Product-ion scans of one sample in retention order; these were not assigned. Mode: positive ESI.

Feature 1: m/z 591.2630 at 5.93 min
120.0801|94; 133.1105|205; 146.0603|745; 156.0806|168; 180.1441|195; 203.0848|999; 208.1406|406; 282.1161|106; 288.0873|116; 327.1365|118; 353.1891|157; 366.1456|94; 384.1490|114; 591.2542|102

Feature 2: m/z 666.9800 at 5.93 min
114.0928|184; 228.1618|435; 340.2649|187; 341.2401|220; 454.3368|188; 538.4190|242; 545.4093|248; 594.4570|209; 594.9549|238; 657.9841|654; 658.0027|280; 658.4853|999; 658.9872|498; 659.4636|189

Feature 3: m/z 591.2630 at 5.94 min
110.0707|251; 146.0597|999; 156.0757|301; 175.0902|301; 180.1403|334; 203.0831|952; 203.0935|235; 210.1504|219; 224.1088|200; 274.1162|213; 366.1452|210; 384.1560|271; 437.1765|218; 585.4880|223

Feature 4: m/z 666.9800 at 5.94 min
228.1617|260; 341.2417|359; 454.3276|282; 537.9263|239; 538.4030|270; 594.4582|596; 594.9570|403; 595.4457|312; 601.4506|302; 657.9721|256; 657.9976|615; 658.4740|277; 658.4923|877; 658.9881|999

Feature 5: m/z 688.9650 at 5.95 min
303.1184|999; 573.4355|908; 610.4647|726; 673.3665|656; 680.4959|671

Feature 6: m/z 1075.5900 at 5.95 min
287.0784|41; 305.0848|44; 405.3546|72; 423.3635|999; 424.3699|238; 441.3736|179; 442.3719|42; 581.3737|83; 581.3975|43; 582.3937|55; 599.3981|273; 600.3958|115; 929.5164|90; 930.5053|50

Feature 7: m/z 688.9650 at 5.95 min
585.7008|999

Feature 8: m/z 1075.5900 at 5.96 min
217.1981|45; 305.0896|45; 309.1192|64; 405.3492|82; 405.3603|46; 423.3624|999; 424.3664|187; 441.3741|254; 442.3767|74; 581.3865|129; 582.3893|104; 599.3965|221; 600.3944|68; 929.5177|132

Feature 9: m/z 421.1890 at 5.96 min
72.0823|159; 110.0718|606; 114.0930|231; 118.0662|146; 126.0888|175; 126.0942|151; 146.0578|257; 146.0676|215; 156.0782|999; 222.1870|792; 223.1965|172; 224.1087|142; 246.1321|148; 274.1229|287

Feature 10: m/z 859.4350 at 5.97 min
110.0731|12; 156.0792|24; 447.2054|12; 592.2554|40; 593.2488|15; 823.4241|13; 841.4247|999; 842.4266|476; 843.4380|21; 859.4344|805

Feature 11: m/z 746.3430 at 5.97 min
110.0719|47; 130.0861|32; 156.0782|206; 203.0740|20; 341.1302|22; 376.1625|105; 376.1772|30; 396.1526|22; 521.2120|27; 574.9335|25; 728.3417|290; 729.3390|98; 730.3560|17; 746.3513|999

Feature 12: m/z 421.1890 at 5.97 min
110.0734|771; 114.0898|229; 118.0683|148; 126.0938|315; 146.0625|341; 146.0713|243; 149.0276|240; 156.0730|320; 156.0810|341; 222.1875|999; 236.1101|174; 246.1411|144; 253.1375|154; 274.1173|421

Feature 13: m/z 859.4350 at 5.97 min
156.0762|28; 290.1183|14; 430.1792|33; 437.1721|15; 451.1092|15; 562.3770|16; 580.8723|17; 592.2353|13; 592.2594|51; 593.2603|14; 841.4223|973; 842.4283|487; 843.4368|26; 859.4339|999

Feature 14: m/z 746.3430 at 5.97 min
130.0877|65; 156.0759|152; 156.0877|66; 376.1598|110; 376.1738|66; 667.4886|37; 715.9565|39; 724.0000|42; 728.3405|300; 729.3266|61; 729.3523|46; 729.3781|40; 730.3513|58; 746.3483|999

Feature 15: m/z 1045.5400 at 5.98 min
421.3465|520; 422.3500|96; 439.3572|327; 440.3609|86; 467.3174|54; 507.3478|151; 525.3571|999; 526.3602|269; 543.3672|788; 544.3719|240; 701.3898|125; 719.4015|61; 899.4647|158; 900.4666|88

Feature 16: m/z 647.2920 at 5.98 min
146.0607|480; 149.0967|60; 192.1387|231; 219.1146|76; 220.1342|319; 221.1404|51; 247.1073|999; 248.1122|76; 282.1136|66; 283.1270|110; 309.1107|48; 383.1620|65; 428.1809|283; 429.1866|54

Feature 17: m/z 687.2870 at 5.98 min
686.9670|9; 687.2999|999; 687.3665|8; 687.4123|6; 687.4894|7

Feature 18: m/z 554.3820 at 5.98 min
114.0920|999; 196.1729|175; 210.1542|174; 228.1621|711; 245.1894|183; 268.2162|475; 268.7173|234; 323.2395|182; 324.7556|226; 341.2449|715; 473.3592|146; 481.8653|382; 482.3668|320; 545.9004|189

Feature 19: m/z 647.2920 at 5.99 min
146.0601|445; 149.0964|48; 192.1402|268; 219.1140|96; 220.1342|297; 247.1085|999; 248.1107|90; 282.1136|73; 283.1289|88; 383.1587|45; 411.1621|37; 428.1828|278; 429.1843|40; 629.2986|38

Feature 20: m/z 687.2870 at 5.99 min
659.3160|999; 669.2933|927

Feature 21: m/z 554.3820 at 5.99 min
114.0921|999; 210.1496|185; 228.1600|616; 245.1854|176; 268.2133|249; 323.2419|140; 324.7551|148; 341.2442|591; 409.8299|121; 416.3188|176; 425.8231|121; 473.3601|125; 481.8658|329; 482.3686|257

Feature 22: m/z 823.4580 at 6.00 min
146.0623|6; 395.2420|6; 411.2259|15; 556.2797|14; 805.4498|472; 806.4525|223; 823.4594|999

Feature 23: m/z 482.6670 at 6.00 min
100.1109|91; 114.0912|999; 155.1327|107; 196.1710|240; 209.1624|143; 209.1732|91; 210.1506|340; 213.1994|102; 228.1529|90; 228.1649|99; 266.2150|127; 276.7295|97; 322.2454|127; 324.7524|115

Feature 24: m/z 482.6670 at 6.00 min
89.0628|110; 100.1164|121; 114.0913|999; 166.1223|110; 196.1738|283; 210.1502|207; 211.1526|115; 213.1963|156; 227.1764|153; 228.1632|133; 268.2149|123; 324.7541|99; 341.2452|101; 439.3651|105

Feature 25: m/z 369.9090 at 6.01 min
96.0836|64; 100.1115|73; 114.0915|999; 114.0977|286; 115.0955|78; 148.1239|43; 155.1290|42; 196.1694|180; 210.1504|57; 213.1926|65; 213.2019|61; 220.1846|52; 228.1609|48; 326.2805|134

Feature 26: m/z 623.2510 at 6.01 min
421.1426|67; 421.1618|65; 439.1596|999; 440.1614|115; 447.2375|179; 605.2582|245

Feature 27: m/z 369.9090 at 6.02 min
93.0703|35; 100.1144|97; 114.0916|999; 115.0957|48; 148.1206|42; 155.1289|39; 196.1674|108; 196.1774|72; 209.1686|95; 210.1506|40; 213.1987|144; 227.1780|36; 309.2529|47; 326.2789|75

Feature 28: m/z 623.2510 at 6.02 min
421.1440|98; 439.1592|999; 440.1657|113; 447.2355|255; 499.9915|56; 605.2518|224; 605.2728|88; 606.2574|148; 614.9106|41

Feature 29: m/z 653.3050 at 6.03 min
120.0806|48; 146.0602|583; 147.0640|49; 194.1556|44; 222.1502|111; 233.0923|999; 234.0954|88; 240.1649|45; 259.1439|80; 269.1143|91; 282.1132|66; 369.1477|119; 414.1658|692; 415.1703|125

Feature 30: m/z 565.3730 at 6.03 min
114.0918|603; 210.1523|241; 228.1613|292; 341.2505|130; 379.7715|385; 408.2870|183; 436.3169|911; 436.8149|539; 444.8220|156; 492.8575|999; 493.3611|836; 493.8762|144; 501.3736|142; 501.8726|143

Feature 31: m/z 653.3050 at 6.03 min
146.0606|661; 222.1477|65; 233.0930|999; 234.0955|115; 240.1587|91; 259.1471|96; 269.1158|61; 282.1138|81; 295.0913|63; 369.1461|90; 396.1529|57; 414.1672|695; 415.1682|124; 653.3127|80

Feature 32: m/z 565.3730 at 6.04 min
114.0894|383; 114.0962|361; 210.1498|222; 379.7702|227; 380.2732|202; 408.2921|148; 436.3160|742; 436.8139|285; 444.8286|166; 492.8573|999; 493.3548|700; 493.8638|227; 501.3712|139; 556.3902|135

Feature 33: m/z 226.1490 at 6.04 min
67.0557|611; 69.0708|399; 77.0403|321; 79.0553|871; 81.0702|815; 83.0850|427; 91.0546|620; 93.0720|876; 95.0847|773; 97.0676|307; 97.1021|360; 107.0867|999; 121.1043|674; 211.1355|502

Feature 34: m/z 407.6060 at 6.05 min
100.1147|62; 114.0924|999; 115.0990|72; 148.1232|48; 155.1299|66; 196.1691|75; 213.2015|105; 220.1874|75; 227.1755|60; 228.1611|49; 268.2142|79; 279.2163|49; 309.2531|59; 326.2811|72

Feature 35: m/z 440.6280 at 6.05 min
100.0760|300; 100.1111|301; 114.0900|999; 114.0971|737; 196.1707|270; 209.1647|293; 210.1508|709; 213.1974|264; 228.1589|188; 265.2322|189; 296.7596|158; 309.2532|142; 322.2455|195; 326.2770|180

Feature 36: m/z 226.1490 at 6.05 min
55.0570|308; 67.0545|415; 69.0687|278; 79.0546|871; 79.0605|280; 81.0707|776; 93.0699|999; 95.0856|866; 97.1027|384; 105.0706|285; 107.0846|592; 121.1008|393; 180.1772|271; 211.1446|320

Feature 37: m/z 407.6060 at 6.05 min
100.1087|48; 114.0923|999; 115.0947|80; 132.1040|60; 155.1315|66; 196.1716|210; 209.1629|89; 210.1499|61; 213.1945|62; 213.2037|59; 228.1628|152; 261.1914|40; 268.2136|103; 326.2851|124

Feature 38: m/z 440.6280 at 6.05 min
100.0765|380; 112.1138|122; 114.0926|999; 196.1705|177; 209.1655|178; 210.1448|158; 210.1573|173; 211.1537|115; 213.1993|364; 220.1869|346; 227.1770|133; 228.1599|219; 268.2159|158; 326.2796|124

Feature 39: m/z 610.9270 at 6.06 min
114.0928|830; 228.1606|589; 324.7587|319; 341.2445|918; 397.3008|213; 454.3253|267; 465.8738|294; 481.8600|291; 488.8661|203; 538.4108|734; 538.9150|999; 539.4154|317; 601.9380|702; 602.4438|557

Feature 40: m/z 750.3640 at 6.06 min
116.0706|105; 146.0602|86; 233.0925|97; 368.1606|45; 378.1481|38; 396.1557|999; 397.1587|167; 511.2197|351; 512.2289|68; 617.2992|127; 618.3049|35; 635.3092|102; 636.3175|36; 750.3664|54

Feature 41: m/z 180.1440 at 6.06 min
67.0550|577; 77.0401|307; 79.0531|308; 79.0568|356; 81.0730|228; 82.0733|241; 91.0607|436; 93.0773|473; 95.0867|317; 96.0811|691; 98.9631|288; 109.1005|379; 123.1036|333; 152.0620|999

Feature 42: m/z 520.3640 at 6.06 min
100.1164|278; 114.0944|999; 155.1312|84; 211.1933|89; 213.1952|85; 227.1716|96; 228.1593|122; 276.7262|138; 323.2369|94; 333.2650|99; 341.2431|153; 348.9459|102; 449.3290|129; 476.7105|99

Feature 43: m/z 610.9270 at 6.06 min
114.0919|678; 228.1613|891; 341.2431|654; 453.8353|219; 454.3393|253; 481.8633|354; 482.3705|261; 529.4054|252; 538.4095|999; 538.9089|722; 545.3967|232; 601.9405|595; 602.4380|434; 602.9433|219

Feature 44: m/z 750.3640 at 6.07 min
116.0708|100; 146.0607|72; 233.0914|108; 240.1595|33; 368.1622|41; 378.1433|58; 396.1555|999; 397.1598|170; 511.2194|352; 512.2229|75; 617.2977|115; 618.3083|40; 635.3083|85; 750.3672|64

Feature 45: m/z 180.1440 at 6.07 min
65.0420|210; 67.0466|217; 82.0664|203; 93.0693|510; 98.9587|313; 98.9665|354; 108.0821|287; 116.0558|203; 122.1003|636; 140.0498|230; 152.0535|293; 152.0662|999; 153.0724|440; 165.0763|321

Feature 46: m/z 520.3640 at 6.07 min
100.1138|310; 110.0737|277; 114.0903|999; 114.0981|374; 115.0960|228; 196.1729|349; 210.1515|548; 245.1854|261; 268.2141|704; 268.7177|224; 341.2417|378; 381.3031|281; 424.3323|233; 435.3350|317

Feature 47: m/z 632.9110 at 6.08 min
632.4257|27; 632.4753|44; 632.9272|999; 633.2913|6; 633.3138|5; 633.3424|13

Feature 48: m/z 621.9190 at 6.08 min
228.1599|280; 341.2482|245; 436.3113|256; 436.8159|211; 464.8299|287; 492.8564|519; 493.3542|387; 549.3985|999; 549.9008|943; 550.3985|260; 556.3943|292; 612.9288|291; 613.4374|429; 613.9385|163

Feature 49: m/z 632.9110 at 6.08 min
568.9005|999

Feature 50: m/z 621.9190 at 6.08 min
114.0923|295; 341.2400|163; 408.2873|148; 436.3142|224; 436.8234|160; 464.8388|209; 492.8546|531; 493.3578|576; 549.3991|999; 549.9029|812; 550.4033|319; 556.3936|219; 612.9293|355; 613.4332|365

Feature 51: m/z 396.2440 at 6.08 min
100.1123|136; 100.1184|93; 114.0900|237; 125.1000|81; 166.1262|77; 224.1163|112; 231.0258|71; 266.2172|74; 273.2007|75; 314.1794|92; 337.2407|76; 378.2644|999; 378.3315|74; 379.2593|155

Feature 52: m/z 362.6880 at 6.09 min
72.0816|228; 84.0815|96; 91.0551|72; 118.0657|371; 129.1031|62; 130.0874|109; 135.0686|71; 136.0757|48; 146.0608|999; 147.0608|45; 147.1179|43; 165.0565|42; 173.0934|64; 224.1996|40

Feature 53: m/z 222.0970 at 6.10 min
165.0746|68; 166.0771|26; 191.0728|28; 206.0980|153; 207.1045|999; 208.1046|74; 208.1147|65; 220.1149|34

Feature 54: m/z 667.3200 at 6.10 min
120.0819|75; 146.0604|333; 194.1542|57; 219.1140|66; 222.1498|119; 240.1602|65; 247.1082|999; 248.1119|87; 265.1191|169; 283.1295|120; 383.1622|47; 428.1815|541; 429.1873|115; 486.2600|60

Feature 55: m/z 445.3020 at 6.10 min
100.1130|95; 114.0918|999; 115.0950|77; 120.0806|80; 155.1311|74; 196.1700|98; 209.1643|69; 210.1474|100; 220.1842|109; 268.2137|82; 276.7265|62; 324.7551|86; 326.2822|79; 439.3756|64

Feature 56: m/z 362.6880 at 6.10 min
72.0810|233; 84.0814|115; 91.0543|72; 118.0653|337; 123.0455|49; 129.1025|63; 130.0878|114; 135.0676|70; 136.0760|84; 146.0603|999; 147.0639|55; 147.1140|53; 165.0546|37; 173.0933|45

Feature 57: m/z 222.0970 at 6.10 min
165.0708|41; 166.0731|32; 191.0748|47; 194.0967|31; 206.0968|138; 207.1055|999; 208.1073|70; 208.1174|32

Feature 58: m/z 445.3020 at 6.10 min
100.1158|84; 114.0917|999; 120.0814|230; 196.1666|101; 196.1745|127; 210.1502|107; 220.1838|102; 227.1764|73; 228.1593|119; 268.2154|226; 268.7163|86; 276.7279|99; 326.2846|84; 439.3641|104

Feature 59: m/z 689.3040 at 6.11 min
661.3212|999

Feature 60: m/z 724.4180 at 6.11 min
118.0695|7; 146.0608|62; 147.1147|13; 173.0946|13; 224.2007|22; 252.1973|46; 274.1544|18; 292.1671|58; 315.1169|9; 473.2409|89; 474.2408|12; 543.3546|358; 544.3582|112; 724.4278|999

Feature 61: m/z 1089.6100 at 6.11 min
147.0642|55; 293.1229|50; 309.1196|45; 323.0973|68; 405.3531|135; 423.3629|999; 424.3654|245; 441.3710|104; 581.3892|174; 582.3872|70; 599.3989|118; 600.3972|37; 943.5237|102; 944.5338|97

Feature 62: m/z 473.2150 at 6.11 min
84.0808|110; 114.0928|197; 114.1001|87; 118.0649|112; 130.0855|101; 146.0589|999; 146.0678|300; 147.0627|144; 147.1150|157; 173.0924|156; 196.1721|97; 229.0259|87; 268.2167|136; 275.1492|79

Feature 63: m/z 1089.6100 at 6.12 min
305.0901|45; 309.1216|48; 323.1015|47; 405.3525|131; 423.3618|999; 424.3666|246; 441.3719|86; 581.3877|181; 582.3985|47; 599.3942|111; 599.4117|43; 763.4626|53; 943.5310|130; 944.5315|91

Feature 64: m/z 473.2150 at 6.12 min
114.0914|100; 118.0693|52; 128.0697|60; 130.0882|88; 130.0940|54; 146.0614|999; 147.0668|108; 173.0942|119; 210.1579|71; 268.7188|61; 292.1682|74; 306.7569|41; 339.2056|52; 392.2544|38

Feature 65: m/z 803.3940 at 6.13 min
220.1706|37; 248.1647|34; 274.1198|136; 393.1744|31; 393.2193|36; 411.1932|31; 437.1819|89; 538.2298|73; 539.2211|28; 556.2389|999; 557.2426|221; 557.2675|32; 786.3744|33; 803.3828|71

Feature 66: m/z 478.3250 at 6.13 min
100.0795|258; 100.1202|118; 114.0920|999; 166.1237|212; 196.1709|240; 210.1513|268; 213.1983|142; 268.2104|209; 276.7334|176; 284.2191|154; 296.2339|132; 322.2559|157; 333.2700|164; 418.3488|120

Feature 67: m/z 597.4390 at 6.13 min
114.0903|308; 265.2276|262; 266.2137|938; 283.2382|915; 284.2211|507; 284.2361|166; 300.2674|232; 397.3075|581; 448.3565|389; 466.3663|699; 467.3428|155; 467.3605|430; 579.4517|999; 580.4457|639

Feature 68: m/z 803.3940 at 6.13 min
120.0685|25; 248.1633|38; 274.1200|154; 393.1782|42; 393.2207|28; 411.2049|25; 437.1822|107; 438.1887|37; 538.2350|51; 539.2219|26; 556.2395|999; 557.2438|247; 785.3889|41; 803.4036|169

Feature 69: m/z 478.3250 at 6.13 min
100.0775|249; 100.1166|216; 114.0908|999; 114.0991|205; 115.0909|308; 155.1291|353; 166.1235|207; 182.1556|347; 210.1481|373; 213.1985|286; 276.7312|315; 378.3022|204; 439.3612|214; 478.3268|270

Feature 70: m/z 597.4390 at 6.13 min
114.0893|214; 265.2315|282; 266.2136|765; 283.2393|898; 284.2186|307; 284.2309|181; 396.3224|357; 397.3106|740; 414.3346|163; 448.3585|355; 466.3671|848; 467.3543|499; 579.4501|999; 580.4418|586

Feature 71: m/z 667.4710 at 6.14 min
114.0930|257; 228.1613|306; 247.1099|313; 341.2433|444; 454.3381|208; 538.4088|277; 538.9095|280; 594.9530|618; 595.4525|517; 601.9432|302; 602.4427|287; 658.4820|999; 658.9828|911; 659.4865|301

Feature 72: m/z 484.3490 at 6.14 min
100.1133|87; 166.1221|118; 265.2290|244; 266.2116|999; 267.2143|108; 282.2571|48; 283.2386|605; 284.2227|421; 285.2271|52; 300.2636|107; 300.2772|33; 301.2488|118; 466.3652|105; 467.3604|70

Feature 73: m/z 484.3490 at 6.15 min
100.1132|111; 166.1240|167; 265.2278|200; 266.2126|999; 267.2134|68; 282.2546|45; 283.2385|586; 284.2223|338; 284.2390|116; 300.2664|78; 301.2473|81; 448.3590|49; 466.3658|121; 467.3469|49

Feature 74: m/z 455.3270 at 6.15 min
133.1000|71; 135.1177|67; 147.1176|97; 149.1331|84; 175.1494|131; 187.1498|79; 189.1626|100; 203.1805|87; 231.1773|134; 249.1875|123; 419.3305|92; 425.3413|240; 437.3413|999; 438.3466|268

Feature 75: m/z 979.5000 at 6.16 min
979.4880|999; 979.7672|6

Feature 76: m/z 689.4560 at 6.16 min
688.9661|7; 689.3107|20; 689.4688|999

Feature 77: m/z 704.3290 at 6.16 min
110.0714|235; 156.0767|999; 157.0791|42; 203.0817|30; 319.1426|44; 329.1899|46; 376.1617|649; 377.1660|65; 386.2075|29; 402.1399|60; 521.2132|58; 658.3292|21; 686.3308|205; 687.3366|89

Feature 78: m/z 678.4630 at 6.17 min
228.1624|230; 341.2484|196; 492.8552|435; 493.3579|209; 549.3998|728; 549.9030|355; 557.9114|239; 605.9403|828; 606.4407|663; 606.9404|197; 612.9279|197; 669.4713|771; 669.9760|999; 670.4688|353

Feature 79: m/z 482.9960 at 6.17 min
114.0923|999; 196.1651|81; 196.1748|111; 209.1661|92; 210.1512|199; 212.1760|102; 213.1952|78; 228.1655|128; 245.1917|87; 266.2066|81; 268.2125|133; 322.2491|83; 341.2453|166; 439.3642|103

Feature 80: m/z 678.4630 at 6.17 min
228.1613|243; 341.2455|222; 492.8600|231; 549.3986|543; 549.8962|321; 557.9171|215; 605.9383|981; 605.9543|357; 606.4423|723; 612.9282|331; 613.4365|464; 669.4717|999; 669.9742|953; 670.4762|475

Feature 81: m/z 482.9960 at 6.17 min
114.0922|999; 155.1298|69; 196.1711|187; 209.1664|97; 210.1500|83; 213.1957|88; 227.1755|75; 228.1589|142; 266.2094|69; 268.2160|129; 276.7289|74; 309.2556|75; 326.2812|79; 340.2618|82

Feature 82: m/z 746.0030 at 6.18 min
667.4972|6; 746.0104|999

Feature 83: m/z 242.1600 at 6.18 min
171.1056|180; 172.1113|55; 184.1169|57; 185.1178|49; 186.1237|45; 198.1283|174; 198.1369|56; 199.1357|281; 200.1436|46; 212.1427|179; 213.1520|999; 214.1539|64; 226.1613|68; 227.1692|163

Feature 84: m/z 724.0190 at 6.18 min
228.1602|35; 341.2416|32; 454.3348|18; 594.9487|43; 651.4929|70; 651.9934|39; 658.4783|30; 658.9819|32; 659.4875|22; 715.0244|146; 715.5251|187; 716.0162|39; 716.0438|37; 724.0292|999

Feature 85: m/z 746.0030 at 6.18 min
745.4682|5; 745.5156|15; 745.5577|31; 746.0096|999; 746.2841|22; 746.3775|6

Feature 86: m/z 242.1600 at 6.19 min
171.1029|157; 172.1108|123; 184.1121|131; 184.1210|58; 185.1202|137; 198.1286|257; 199.1363|449; 200.1443|116; 212.1426|399; 213.1531|999; 214.1576|103; 226.1584|228; 227.1612|160; 227.1706|394

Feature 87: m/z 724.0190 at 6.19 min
114.0910|29; 228.1586|32; 315.1158|26; 316.1174|25; 341.2464|31; 567.4186|26; 651.4911|44; 651.9863|47; 652.4963|38; 658.4876|24; 715.0217|135; 715.5259|158; 716.0380|30; 724.0288|999

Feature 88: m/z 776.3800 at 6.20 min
146.0598|172; 220.1733|240; 237.1245|85; 247.1093|999; 248.1656|215; 265.1165|103; 392.1549|139; 410.1711|636; 411.1770|127; 511.2198|620; 512.2218|191; 529.2291|892; 530.2429|147; 776.3739|117

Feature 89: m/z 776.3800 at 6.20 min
146.0599|129; 220.1696|237; 247.1100|999; 248.1675|97; 265.1252|149; 366.1672|123; 392.1531|204; 410.1731|653; 411.1767|96; 511.2212|706; 512.2259|267; 529.2296|970; 530.2329|160; 776.3866|163

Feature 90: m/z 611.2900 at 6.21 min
120.0812|356; 146.0603|113; 182.1539|130; 203.0806|26; 210.1492|438; 211.1527|38; 221.0923|999; 222.0956|80; 329.2226|58; 329.2347|16; 355.2027|53; 397.2998|14; 430.2349|66; 431.2375|14

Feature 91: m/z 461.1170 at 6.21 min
114.0937|75; 149.0233|210; 189.0616|60; 207.0668|460; 215.0934|98; 215.1024|60; 237.0753|184; 247.0576|866; 248.0672|62; 255.0830|73; 255.0934|66; 265.1071|999; 266.1116|122; 287.0897|181

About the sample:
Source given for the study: cover crops
Preparation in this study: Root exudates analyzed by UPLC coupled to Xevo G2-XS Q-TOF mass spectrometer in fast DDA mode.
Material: root exudate
Title: CoverCrop RootExudates LCMS/MS DDA
